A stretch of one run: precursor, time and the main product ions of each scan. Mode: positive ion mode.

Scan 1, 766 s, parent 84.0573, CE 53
[56.0500:100];[58.9279:13]

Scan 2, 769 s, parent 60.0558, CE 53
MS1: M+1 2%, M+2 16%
[60.0561:100];[60.0812:16]

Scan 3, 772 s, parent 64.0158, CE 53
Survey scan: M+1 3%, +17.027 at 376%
[51.2013:95];[58.4260:100]

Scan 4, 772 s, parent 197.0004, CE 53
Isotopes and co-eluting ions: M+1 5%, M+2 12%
[51.6808:63];[60.9122:63];[72.9374:100];[75.3285:65]
[99.7979:97];[110.1038:76];[172.3971:80]

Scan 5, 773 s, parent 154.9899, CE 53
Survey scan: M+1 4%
[50.8634:79];[64.1515:77];[66.2984:78];[70.3330:75]
[72.9373:95];[89.6950:72];[106.1391:100];[107.6014:91]
[130.4574:83]

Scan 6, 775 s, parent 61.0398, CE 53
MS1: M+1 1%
[50.1332:1];[55.5723:1];[61.0401:100]

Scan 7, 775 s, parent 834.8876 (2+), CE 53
[117.8211:6];[120.0806:33];[173.4286:7];[199.0721:13]
[217.0812:10];[230.2308:9];[318.4117:9];[324.8061:9]
[325.3130:9];[424.3645:10];[540.7868:11];[834.8897:100]
[886.0909:12];[1134.7081:13]

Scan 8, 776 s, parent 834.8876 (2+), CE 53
[120.0805:59];[126.0549:13];[135.6400:13];[139.1680:15]
[153.3391:13];[164.6565:16];[170.3087:18];[175.1187:23]
[193.8023:16];[326.5002:21];[379.5153:26];[501.1394:21]
[687.8833:24];[834.8997:100];[1196.6658:32]

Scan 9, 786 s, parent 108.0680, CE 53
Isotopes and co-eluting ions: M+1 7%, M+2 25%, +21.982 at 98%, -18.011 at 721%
[52.9206:82];[56.4377:92];[96.8293:100]

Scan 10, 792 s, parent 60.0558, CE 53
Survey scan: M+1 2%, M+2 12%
[60.0561:100];[60.0812:14]

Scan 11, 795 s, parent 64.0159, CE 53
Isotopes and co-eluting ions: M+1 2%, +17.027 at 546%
[50.0569:40];[64.0186:100]

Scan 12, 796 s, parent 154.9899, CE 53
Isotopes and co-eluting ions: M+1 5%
[91.9499:100];[97.8917:62];[147.9192:66]

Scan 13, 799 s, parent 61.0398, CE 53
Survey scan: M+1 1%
[59.6645:1];[60.1788:1];[61.0401:100];[61.0846:2]

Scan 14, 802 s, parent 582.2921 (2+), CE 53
[84.0810:100];[86.0967:47];[91.9489:8];[95.0612:6]
[110.6513:6];[113.4428:7];[129.1027:20];[226.1202:9]
[290.6586:7];[387.1907:7];[401.7192:6];[582.2991:38]
[868.9699:7];[1145.4122:8];[1157.5249:8]

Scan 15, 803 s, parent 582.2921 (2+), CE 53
[84.0448:10];[84.0810:100];[85.0843:11];[86.0967:51]
[88.0398:11];[90.2006:6];[106.7520:5];[117.0661:6]
[117.5755:7];[125.6258:6];[129.1025:12];[351.9442:6]
[480.7977:7];[582.2932:19];[606.6772:7]

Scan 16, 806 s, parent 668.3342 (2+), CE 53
[100.0327:16];[100.0761:18];[100.5768:16];[129.1024:22]
[134.1534:18];[213.0752:15];[215.0499:20];[270.8881:16]
[277.9359:17];[332.2691:18];[334.4848:17];[475.6195:18]
[668.3359:100];[815.3009:22]

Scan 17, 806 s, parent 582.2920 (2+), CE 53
[84.0446:8];[84.0811:100];[85.0844:11];[86.0966:52]
[87.1001:7];[88.0395:5];[125.3302:5];[129.1022:12]
[145.5789:4];[174.7506:4];[202.5705:5];[203.8172:5]
[239.2598:4];[243.5913:4];[550.3196:5];[718.6995:5]
[946.9002:5]

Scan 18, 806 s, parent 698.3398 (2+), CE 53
[103.0545:32];[116.8635:21];[120.0810:100];[130.0867:38]
[137.9884:19];[163.4110:19];[171.0747:21];[176.3222:20]
[227.6389:20];[228.2462:23];[402.9588:21];[640.7805:22]
[698.3423:83]

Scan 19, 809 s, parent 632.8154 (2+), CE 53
[88.0396:20];[91.9503:14];[112.0392:6];[112.0759:25]
[115.0508:6];[129.1024:33];[130.0866:35];[139.0872:6]
[152.1436:6];[173.1290:8];[175.1081:10];[226.1194:8]
[579.2887:10];[588.7967:6];[632.8178:100];[1044.4832:7]
[1062.4941:11];[1063.5155:7]

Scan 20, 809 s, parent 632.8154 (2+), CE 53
[88.0395:28];[112.0760:33];[129.1024:62];[130.0867:66]
[139.0867:11];[153.1026:14];[173.1290:16];[175.1078:16]
[201.1241:11];[217.0822:14];[579.2816:11];[579.7905:12]
[588.2955:14];[588.7971:12];[632.8194:100];[1025.7723:13]
[1062.4985:11];[1063.5042:12]

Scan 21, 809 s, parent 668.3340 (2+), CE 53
[94.6007:33];[100.0759:43];[110.0606:61];[129.1027:76]
[154.0927:33];[212.0730:34];[215.6143:35];[337.5999:36]
[668.3373:100]

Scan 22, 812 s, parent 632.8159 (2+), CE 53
[88.0396:25];[111.0556:11];[111.0920:12];[112.0759:57]
[129.1027:90];[130.0866:100];[131.0904:14];[139.0873:14]
[153.1026:12];[175.1087:16];[201.1245:16];[226.1185:17]
[579.7888:18];[580.2933:21];[588.8021:15];[589.3015:19]
[634.3214:46];[1063.5009:22]

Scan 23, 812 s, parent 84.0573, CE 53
[56.0499:100];[74.0968:25]

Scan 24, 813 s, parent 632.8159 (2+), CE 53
[88.0397:19];[91.9502:13];[94.8326:12];[106.4911:14]
[112.0761:27];[129.1025:33];[130.0867:48];[153.1028:12]
[173.1298:13];[217.0831:14];[226.1195:16];[405.8832:12]
[580.2858:15];[634.3251:100];[634.8205:13];[860.9702:14]
[1046.4951:18];[1064.5052:14]

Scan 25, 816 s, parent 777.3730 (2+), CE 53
[120.0804:25];[120.0873:4];[150.2732:5];[156.0895:5]
[169.6692:4];[175.1185:11];[179.8382:6];[188.9532:5]
[205.5014:6];[243.7431:5];[251.2055:6];[270.7314:6]
[313.4983:6];[337.9948:6];[399.4323:6];[444.7554:7]
[595.1086:8];[777.3768:100]

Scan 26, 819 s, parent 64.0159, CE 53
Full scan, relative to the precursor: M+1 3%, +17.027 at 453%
[51.8581:68];[57.2433:63];[60.9568:74];[64.0187:100]

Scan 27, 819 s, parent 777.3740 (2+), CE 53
[113.0710:9];[116.0704:9];[120.0812:66];[131.0818:9]
[158.0918:7];[159.0764:7];[175.1192:13];[183.0771:7]
[185.0928:8];[186.0897:10];[189.0873:9];[230.0751:8]
[231.5519:7];[249.1248:8];[288.2046:16];[301.1166:8]
[442.1150:7];[777.3778:100]

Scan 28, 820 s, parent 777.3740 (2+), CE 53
[109.0742:17];[120.0806:100];[149.0854:22];[150.7756:23]
[175.1184:49];[185.0915:30];[204.3425:29];[214.3706:25]
[256.3497:33];[288.2065:48];[292.2988:32];[384.2055:35]
[778.8823:95]

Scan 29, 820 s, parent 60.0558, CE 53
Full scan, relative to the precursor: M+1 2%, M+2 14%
[60.0448:13];[60.0561:100];[60.0812:20]

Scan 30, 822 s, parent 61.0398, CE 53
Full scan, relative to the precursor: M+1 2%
[61.0401:100];[61.0846:2]

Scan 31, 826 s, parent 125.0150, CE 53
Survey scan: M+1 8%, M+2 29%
[84.0443:19];[89.0388:44];[90.0466:24];[91.9479:27]
[91.9528:39];[125.0155:100]

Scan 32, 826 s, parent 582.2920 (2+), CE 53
[81.3994:8];[84.0810:100];[84.7296:8];[86.0967:51]
[129.1025:15];[138.5059:12];[163.1434:9];[185.5315:9]
[582.2962:18];[611.7258:9];[785.6556:10]

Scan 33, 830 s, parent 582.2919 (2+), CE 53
[83.6571:11];[84.0809:100];[85.0848:14];[86.0967:42]
[91.9516:14];[103.9138:14];[129.1029:20];[135.8170:12]
[149.1133:13];[182.3250:14];[211.3580:15];[582.2936:23]
[764.7798:17]

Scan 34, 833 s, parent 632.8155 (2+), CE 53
[88.0396:19];[93.3371:12];[112.0762:28];[116.0347:14]
[129.1027:46];[130.0870:34];[153.6346:15];[230.6062:15]
[244.1302:15];[249.6189:14];[351.5692:16];[544.8644:14]
[577.8064:17];[632.8195:100];[718.0272:15];[780.2265:21]

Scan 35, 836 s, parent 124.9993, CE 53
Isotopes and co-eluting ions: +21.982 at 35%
[84.0445:56];[84.0813:46];[89.0390:62];[91.9478:56]
[91.9527:91];[98.9847:100];[125.0000:56]

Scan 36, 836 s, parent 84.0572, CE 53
[56.0499:100];[74.0967:30]

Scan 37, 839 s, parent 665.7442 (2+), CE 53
[104.1072:100];[107.1127:14];[129.6664:14];[221.0194:76]
[224.8289:15];[399.7809:15];[411.1561:22];[469.2688:17]
[537.1927:71];[724.5838:18];[794.2993:70];[795.2928:19]
[939.8898:17];[947.0841:20];[1109.6488:21]

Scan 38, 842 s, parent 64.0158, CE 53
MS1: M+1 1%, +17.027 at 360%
[55.3188:100];[56.7376:75];[60.6089:77]

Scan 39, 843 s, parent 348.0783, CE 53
[79.8901:57];[86.0965:78];[91.9499:67];[104.1075:100]
[140.0664:63];[195.0835:72];[234.9256:61];[280.0932:99]

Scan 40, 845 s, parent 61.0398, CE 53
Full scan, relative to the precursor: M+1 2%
[61.0401:100];[61.0846:2]

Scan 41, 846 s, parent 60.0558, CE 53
[60.0448:15];[60.0561:100];[60.0812:21]

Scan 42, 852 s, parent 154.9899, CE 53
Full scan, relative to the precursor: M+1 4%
[72.9378:73];[114.0661:100];[114.0918:71]

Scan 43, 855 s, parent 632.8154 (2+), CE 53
[113.7559:46];[122.4087:47];[130.0869:57];[205.2318:55]
[237.1295:45];[346.8866:56];[632.8185:100]

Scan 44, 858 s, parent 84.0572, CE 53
[56.0499:100];[78.9986:20]

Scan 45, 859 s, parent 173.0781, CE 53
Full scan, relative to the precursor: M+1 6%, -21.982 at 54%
[60.7901:16];[82.5180:19];[86.0966:100];[93.5516:19]
[96.3903:16];[106.6568:18];[110.8391:17];[131.8798:20]
[161.4091:19];[173.0783:26]

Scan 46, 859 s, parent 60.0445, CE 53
[60.0561:100];[60.0812:14]

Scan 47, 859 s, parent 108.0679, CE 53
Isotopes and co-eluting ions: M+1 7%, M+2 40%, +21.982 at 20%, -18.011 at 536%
[53.5690:95];[55.9376:85];[72.8960:95];[83.1909:95]
[98.1108:100]

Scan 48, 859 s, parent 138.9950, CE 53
[86.9682:82];[92.1108:98];[124.9270:100];[128.1722:93]

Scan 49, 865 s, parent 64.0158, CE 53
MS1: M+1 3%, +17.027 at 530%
[52.3764:68];[56.9931:66];[58.0122:70];[61.9702:65]
[64.0184:100]

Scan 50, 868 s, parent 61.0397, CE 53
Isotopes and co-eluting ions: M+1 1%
[59.2879:1];[61.0401:100]

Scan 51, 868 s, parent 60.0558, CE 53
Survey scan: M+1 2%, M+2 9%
[60.0561:100];[60.0812:15]

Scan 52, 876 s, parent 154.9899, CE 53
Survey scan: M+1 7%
[83.9712:85];[89.9726:84];[114.0664:100];[114.0916:88]
[128.1423:96];[150.0484:97]

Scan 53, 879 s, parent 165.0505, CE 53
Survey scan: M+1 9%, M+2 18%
[53.0355:87];[65.0237:76];[119.0188:100];[141.8153:87]

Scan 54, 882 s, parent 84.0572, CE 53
[50.7820:19];[56.0500:100];[59.8491:22];[65.4037:20]
[75.4354:23]

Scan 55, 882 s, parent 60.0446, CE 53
[60.0561:100];[60.0812:17]

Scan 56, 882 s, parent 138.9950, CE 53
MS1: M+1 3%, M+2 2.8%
[51.5145:44];[52.9038:42];[58.7348:43];[88.7690:43]
[92.1103:100];[115.6632:64]

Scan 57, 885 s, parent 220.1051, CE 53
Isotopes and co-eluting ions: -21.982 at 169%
[55.9348:27];[95.0609:30];[99.8532:30];[128.0622:45]
[133.0378:85];[146.0693:100];[153.0694:25];[163.0313:38]
[220.1075:45]

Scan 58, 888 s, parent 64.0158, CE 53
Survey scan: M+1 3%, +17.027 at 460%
[50.0083:73];[54.5958:65];[57.0520:56];[64.0185:100]

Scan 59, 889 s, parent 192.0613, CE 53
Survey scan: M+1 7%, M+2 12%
[68.9824:21];[82.0140:7];[86.9929:44];[100.0246:47]
[105.0036:73];[110.0090:9];[118.0354:19];[123.0140:15]
[123.0413:4];[128.0196:100];[146.0299:28];[151.0359:22]
[169.0456:6]

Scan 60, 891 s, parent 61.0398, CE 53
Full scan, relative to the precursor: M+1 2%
[55.9585:1];[61.0400:100]

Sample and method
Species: Rattus norvegicus
Acquired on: Thermo Q Exactive Orbitrap
Sample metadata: material: serum; treatment: fluoxetine; dose: 15 mg/kg/day; health: control (group housed); time: 3 weeks treatment; chromatography: HILIC; SeQuant ZIC-HILIC (150 x 2.1mm,5um)
Data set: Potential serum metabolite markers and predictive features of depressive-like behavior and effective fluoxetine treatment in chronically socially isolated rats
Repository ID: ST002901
